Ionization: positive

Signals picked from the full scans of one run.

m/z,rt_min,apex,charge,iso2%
498.906,17.22,9.1e1,-,-
716.700,17.22,8.9e1,-,-
701.653,17.22,8.2e1,-,-
703.664,17.22,7.7e1,-,-
695.697,17.22,5.4e1,-,-
556.465,17.22,3.8e1,-,-
657.621,17.23,8.4e1,-,-
413.265,17.23,6.6e1,-,-
500.522,17.23,4.3e1,-,-
557.468,17.23,3.5e1,-,-
327.258,17.23,1.8e1,-,-
659.627,17.23,1.0e2,-,-
634.879,17.23,8.1e1,-,-
555.566,17.23,8.1e1,-,-
478.450,17.23,4.1e1,-,-
838.839,17.24,7.8e1,-,-
906.839,17.24,4.7e1,-,-
497.487,17.24,4.5e1,-,-
149.939,17.24,2.9e1,-,-
572.521,17.25,8.2e1,-,-
518.475,17.25,5.6e1,-,-
530.478,17.25,4.7e1,-,-
774.760,17.25,4.2e1,-,-
789.773,17.25,2.0e1,-,-
675.652,17.26,1.0e2,-,-
760.766,17.26,5.3e1,-,-
488.394,17.26,4.0e1,-,-
146.980,17.26,2.7e1,-,-
512.523,17.27,9.4e1,-,-
537.518,17.27,8.9e1,-,-
530.467,17.27,5.4e1,-,-
504.458,17.27,4.3e1,-,-
537.909,17.27,4.2e1,-,-
465.408,17.27,3.3e1,-,-
443.342,17.28,9.9e1,-,-
532.487,17.28,8.9e1,-,-
487.363,17.28,8.7e1,-,-
786.786,17.28,4.1e1,-,-
103.962,17.28,2.5e1,-,-
566.899,17.28,9.8e1,-,-
697.655,17.28,7.4e1,-,-
709.518,17.28,2.6e1,-,-
147.933,17.28,2.3e1,-,-
679.689,17.29,8.1e1,-,-
338.349,17.29,5.8e1,-,-
493.459,17.29,4.2e1,-,-
464.429,17.29,3.7e1,-,-
454.440,17.29,3.1e1,-,-
686.667,17.30,1.0e2,-,-
719.705,17.30,7.1e1,-,-
406.336,17.30,5.1e1,-,-
629.579,17.31,9.9e1,-,-
575.531,17.31,8.9e1,-,-
708.736,17.31,6.4e1,-,-
870.782,17.31,4.4e1,-,-
741.874,17.31,4.0e1,-,-
766.745,17.31,3.5e1,-,-
535.501,17.32,8.6e1,-,-
714.683,17.32,7.8e1,-,-
523.508,17.32,6.8e1,-,-
713.667,17.32,6.8e1,-,-
802.784,17.32,6.6e1,-,-
511.497,17.32,6.4e1,-,-
714.694,17.33,8.7e1,-,-
710.673,17.33,7.6e1,-,-
1013.848,17.33,2.8e1,-,-
572.520,17.34,8.0e1,-,-
401.936,17.34,3.6e1,-,-
571.596,17.34,3.5e1,-,-
197.984,17.34,2.0e1,-,-
600.563,17.34,1.0e2,-,-
569.588,17.34,8.6e1,-,-
469.934,17.34,5.8e1,-,-
520.486,17.35,8.6e1,-,-
495.467,17.35,4.2e1,-,-
772.789,17.35,4.1e1,-,-
476.420,17.35,2.8e1,-,-
103.957,17.35,2.3e1,-,-
558.510,17.36,7.7e1,-,-
355.288,17.36,4.4e1,-,-
497.485,17.36,4.4e1,-,-
776.742,17.36,3.7e1,-,-
779.726,17.36,2.7e1,-,-
589.538,17.37,9.9e1,-,-
734.769,17.37,9.3e1,-,-
718.704,17.37,8.7e1,-,-
573.513,17.37,7.1e1,-,-
724.688,17.37,7.0e1,-,-
809.849,17.38,4.0e1,-,-
673.907,17.38,4.0e1,-,-
477.424,17.38,2.6e1,-,-
938.761,17.38,2.4e1,-,-
625.648,17.39,8.8e1,-,-
494.479,17.39,6.8e1,-,-
545.479,17.39,5.7e1,-,-
482.448,17.39,5.4e1,-,-
492.456,17.39,5.3e1,-,-
763.553,17.39,4.9e1,-,-
685.438,17.39,9.6e1,1,-
505.455,17.39,4.7e1,-,-
537.934,17.39,3.8e1,-,-
490.443,17.39,3.5e1,-,-
508.489,17.40,8.2e1,-,-
697.647,17.40,8.2e1,-,-
659.618,17.41,1.0e2,-,-
696.671,17.41,8.6e1,-,-
712.682,17.41,8.5e1,-,-
555.574,17.41,5.6e1,-,-
634.894,17.42,8.6e1,-,-
729.684,17.42,7.1e1,-,-
527.539,17.42,6.6e1,-,-
557.481,17.42,3.6e1,-,-
653.667,17.43,9.6e1,-,-
730.705,17.43,8.8e1,-,-
1013.821,17.44,2.1e1,-,-
115.089,17.45,9.5e1,-,-
728.709,17.45,9.4e1,-,-
546.504,17.45,9.4e1,-,-
542.555,17.45,7.1e1,-,-
742.723,17.45,4.8e1,-,-
338.343,17.45,4.8e1,-,-
147.936,17.45,2.4e1,-,-
643.588,17.45,9.6e1,-,-
655.601,17.45,7.4e1,-,-
519.477,17.45,4.5e1,-,-
466.443,17.45,4.4e1,-,-
543.468,17.45,4.0e1,-,-
702.870,17.46,8.8e1,-,-
615.560,17.46,8.8e1,-,-
671.610,17.46,8.1e1,-,-
469.928,17.46,5.6e1,-,-
102.089,17.46,2.5e1,-,-
656.613,17.47,9.9e1,-,-
671.630,17.47,9.6e1,-,-
532.497,17.47,8.9e1,-,-
559.488,17.47,5.9e1,-,-
773.754,17.48,3.6e1,-,-
802.786,17.49,6.2e1,-,-
719.705,17.49,6.2e1,-,-
766.748,17.49,5.8e1,-,-
629.577,17.50,8.2e1,-,-
547.502,17.50,7.9e1,-,-
699.646,17.50,7.7e1,-,-
697.633,17.50,6.8e1,-,-
545.472,17.50,6.0e1,-,-
544.491,17.50,5.2e1,-,-
733.722,17.50,5.0e1,-,-
146.984,17.50,4.3e1,-,-
809.866,17.50,3.5e1,-,-
643.597,17.50,9.4e1,-,-
639.636,17.50,9.2e1,-,-
521.475,17.50,5.7e1,-,-
740.697,17.50,5.0e1,-,-
530.476,17.50,4.1e1,-,-
687.636,17.51,9.5e1,-,-
702.882,17.51,8.2e1,-,-
726.686,17.51,7.5e1,-,-
736.718,17.51,6.5e1,-,-
557.467,17.51,4.8e1,-,-
502.427,17.51,2.6e1,-,-
706.701,17.52,1.0e2,-,-
716.696,17.52,1.0e2,-,-
508.484,17.52,8.6e1,-,-
587.532,17.52,8.5e1,-,-
482.469,17.52,5.6e1,-,-
581.571,17.53,9.8e1,-,-
561.504,17.53,7.4e1,-,-
511.503,17.53,5.5e1,-,-
749.700,17.53,5.3e1,-,-
673.866,17.53,3.9e1,-,-
469.934,17.54,6.0e1,-,-
870.785,17.54,3.9e1,-,-
493.457,17.54,3.9e1,-,-
470.459,17.54,3.4e1,-,-
684.647,17.55,8.9e1,-,-
838.842,17.55,7.4e1,-,-
507.478,17.55,4.2e1,-,-
486.497,17.55,2.9e1,-,-
673.631,17.56,9.7e1,-,-
523.504,17.56,8.9e1,-,-
535.505,17.56,7.0e1,-,-
492.453,17.56,4.9e1,-,-
738.724,17.56,4.7e1,-,-
422.356,17.56,3.1e1,-,-
531.458,17.56,6.6e1,-,-
494.479,17.56,6.2e1,-,-
466.449,17.56,3.8e1,-,-
494.470,17.57,6.0e1,-,-
528.532,17.58,3.8e1,-,-
617.566,17.59,9.6e1,-,-
561.519,17.59,9.2e1,-,-
525.509,17.59,5.9e1,-,-
711.658,17.59,5.6e1,-,-
567.443,17.59,3.6e1,-,-
480.454,17.59,3.6e1,-,-
656.598,17.60,9.7e1,-,-
629.568,17.60,9.3e1,-,-
701.656,17.60,8.3e1,-,-
102.089,17.60,2.1e1,-,-
515.436,17.61,3.4e1,-,-
505.445,17.61,3.4e1,-,-
520.493,17.61,6.9e1,-,-
146.982,17.61,5.8e1,-,-
945.820,17.61,5.0e1,-,-
484.486,17.61,3.4e1,-,-
699.661,17.62,7.6e1,-,-
506.479,17.62,4.9e1,-,-
729.685,17.62,4.9e1,-,-
102.132,17.62,2.6e1,-,-
756.741,17.63,5.2e1,-,-
523.510,17.64,4.9e1,-,-
542.596,17.64,2.7e1,-,-
922.770,17.64,2.1e1,-,-
802.799,17.66,7.3e1,-,-
557.483,17.66,5.3e1,-,-
1142.768,17.66,5.0e1,-,-
782.729,17.66,3.9e1,-,-
724.788,17.66,2.5e1,-,-
1246.778,17.66,9.5e1,-,-
1149.793,17.66,4.3e1,-,-
1518.695,17.66,4.2e1,-,-
1314.772,17.67,9.0e1,-,-
1382.753,17.67,7.9e1,-,-
673.902,17.67,6.1e1,-,-
713.673,17.67,5.7e1,-,-
541.557,17.67,5.1e1,-,-
1074.774,17.67,4.9e1,-,-
743.707,17.67,4.5e1,-,-
750.803,17.67,4.2e1,-,-
695.602,17.68,5.2e1,-,-
764.751,17.68,5.2e1,-,-
1217.806,17.68,4.2e1,-,-
431.916,17.68,3.8e1,-,-
708.519,17.68,2.5e1,-,-
642.600,17.69,1.0e2,-,-
659.626,17.69,9.8e1,-,-
601.536,17.69,9.1e1,-,-
469.927,17.69,6.8e1,-,-
547.500,17.69,5.7e1,-,-
242.933,17.69,4.7e1,-,-
103.954,17.69,3.9e1,-,-
1008.825,17.69,3.6e1,-,-
555.428,17.70,1.9e1,-,-
587.533,17.71,9.7e1,-,-
686.662,17.71,9.5e1,-,-
945.849,17.71,6.4e1,-,-
726.703,17.71,6.2e1,-,-
509.490,17.71,5.1e1,-,-
710.670,17.72,7.7e1,-,-
535.503,17.72,6.4e1,-,-
533.485,17.72,5.7e1,-,-
938.794,17.72,5.0e1,-,-
574.528,17.72,9.9e1,-,-
510.496,17.72,8.9e1,-,-
657.607,17.72,7.8e1,-,-
561.518,17.72,7.3e1,-,-
1006.777,17.72,5.9e1,-,-
617.567,17.73,9.5e1,-,-
508.486,17.73,7.7e1,-,-
556.550,17.73,6.0e1,-,-
762.791,17.73,3.7e1,-,-
718.731,17.74,8.3e1,-,-
701.677,17.74,7.8e1,-,-
741.878,17.74,7.6e1,-,-
401.940,17.74,4.7e1,-,-
706.718,17.75,9.9e1,-,-
699.657,17.75,8.3e1,-,-
512.520,17.75,7.5e1,-,-
496.493,17.75,5.8e1,-,-
544.487,17.75,5.0e1,-,-
413.266,17.75,4.4e1,-,-
589.553,17.76,9.6e1,-,-
614.562,17.76,9.3e1,-,-
670.626,17.76,8.7e1,-,-
697.649,17.76,8.2e1,-,-
522.509,17.77,9.9e1,-,-
689.671,17.77,9.4e1,-,-
657.599,17.77,8.4e1,-,-
670.634,17.77,8.0e1,-,-
729.688,17.77,4.7e1,-,-
543.459,17.77,3.9e1,-,-
765.714,17.77,3.0e1,-,-
503.440,17.77,2.5e1,-,-
115.090,17.77,9.4e1,-,-
534.509,17.77,8.2e1,-,-
518.470,17.77,6.1e1,-,-
105.956,17.77,3.7e1,-,-
702.682,17.78,9.6e1,-,-
574.538,17.78,9.6e1,-,-
629.573,17.78,8.9e1,-,-
714.684,17.78,8.6e1,-,-
107.963,17.82,7.9e1,-,-
406.809,17.82,4.4e1,-,-
178.996,17.83,4.3e1,-,-
163.996,17.84,4.7e1,-,-
109.020,17.86,2.4e1,-,-
122.966,17.86,1.7e1,-,-
213.897,17.88,6.6e1,-,-
358.815,17.88,3.9e1,-,-
253.930,17.88,2.4e1,-,-
117.955,17.89,2.1e1,-,-
411.777,17.89,1.6e1,-,-
236.850,17.89,9.3e0,-,-
133.930,17.90,7.3e1,-,-
171.999,17.91,7.2e1,-,-
110.522,17.91,5.3e1,-,-
112.958,17.92,6.7e1,-,-
149.958,17.92,6.6e1,-,-
276.896,17.92,5.0e1,-,-
304.893,17.92,5.0e1,-,-
406.795,17.92,2.1e1,-,-
126.966,17.93,4.6e1,-,-
142.968,17.94,9.3e1,-,-
109.024,17.94,2.4e1,-,-
431.753,17.94,1.8e1,-,-
100.511,17.94,2.4e1,-,-
568.709,17.94,1.4e1,-,-
616.644,17.94,9.1e0,-,-
114.970,17.95,8.5e1,-,-
125.472,17.95,2.9e1,-,-
247.880,17.96,1.1e1,-,-
147.974,17.97,9.2e1,-,-
146.980,17.97,3.8e1,-,-
183.998,17.97,2.8e1,-,-
422.800,17.97,1.9e1,-,-
127.971,17.97,1.7e1,-,-
185.916,17.97,1.7e1,-,-
249.397,17.98,2.8e1,-,-
195.922,17.98,1.9e1,-,-
385.832,17.99,7.5e1,-,-
386.839,17.99,5.9e1,-,-
455.777,17.99,4.9e1,-,-
206.436,17.99,2.5e1,-,-
335.872,17.99,1.8e1,-,-
187.957,17.99,1.1e1,-,-
310.854,17.99,6.2e1,-,-
309.852,17.99,2.8e1,-,-
103.959,17.99,1.7e1,-,-
194.923,17.99,1.1e1,-,-
411.779,18.00,1.7e1,-,-
185.965,18.01,7.5e1,-,-
112.960,18.01,4.9e1,-,-
275.894,18.01,4.7e1,-,-
263.876,18.01,3.3e1,-,-
655.608,18.01,1.6e1,-,-
652.659,18.02,1.8e1,-,-
127.459,18.02,1.5e1,-,-
287.893,18.03,9.4e1,-,-
184.985,18.03,3.6e1,-,-
607.668,18.03,2.5e1,-,-
562.661,18.03,2.0e1,-,-
195.935,18.03,1.6e1,-,-
122.968,18.04,1.4e1,-,-
410.780,18.05,5.1e1,-,-
201.012,18.05,1.9e1,-,-
486.713,18.05,1.8e1,-,-
115.971,18.05,5.9e1,-,-
455.762,18.05,3.1e1,-,-
100.506,18.05,2.4e1,-,-
457.759,18.05,1.6e1,-,-
683.590,18.05,1.5e1,-,-
109.021,18.05,1.4e1,-,-
159.975,18.06,8.8e1,-,-
338.848,18.06,5.6e1,-,-
386.833,18.06,5.1e1,-,-
143.964,18.06,4.2e1,-,-
126.971,18.06,2.1e1,-,-
146.984,18.07,2.5e1,-,-
174.967,18.07,1.6e1,-,-
112.964,18.08,3.9e1,-,-
142.969,18.09,8.3e1,-,-
114.969,18.10,7.3e1,-,-
318.800,18.10,2.6e1,-,-
183.995,18.10,2.1e1,-,-
554.708,18.10,1.2e1,-,-
506.732,18.10,7.1e0,-,-
304.894,18.10,2.0e1,-,-
174.456,18.11,1.1e1,-,-
108.961,18.11,1.1e1,-,-
195.910,18.11,1.1e1,-,-
569.683,18.11,9.4e0,-,-
159.974,18.12,8.7e1,-,-
338.850,18.12,5.8e1,-,-
165.450,18.12,4.6e1,-,-
131.935,18.12,1.7e1,-,-
127.971,18.12,1.2e1,-,-
417.749,18.12,1.0e1,-,-
122.976,18.12,7.1e0,-,-
117.962,18.13,1.8e1,-,-
148.470,18.13,7.1e0,-,-
531.770,18.15,1.1e1,-,-
414.756,18.16,4.4e1,-,-
117.944,18.16,2.4e1,-,-
176.974,18.16,1.3e1,-,-
246.868,18.16,9.8e1,1,-
115.973,18.16,4.6e1,-,-
156.968,18.16,1.7e1,-,-
185.992,18.17,1.2e1,-,-
140.957,18.17,1.1e1,-,-
186.965,18.18,6.7e1,-,-
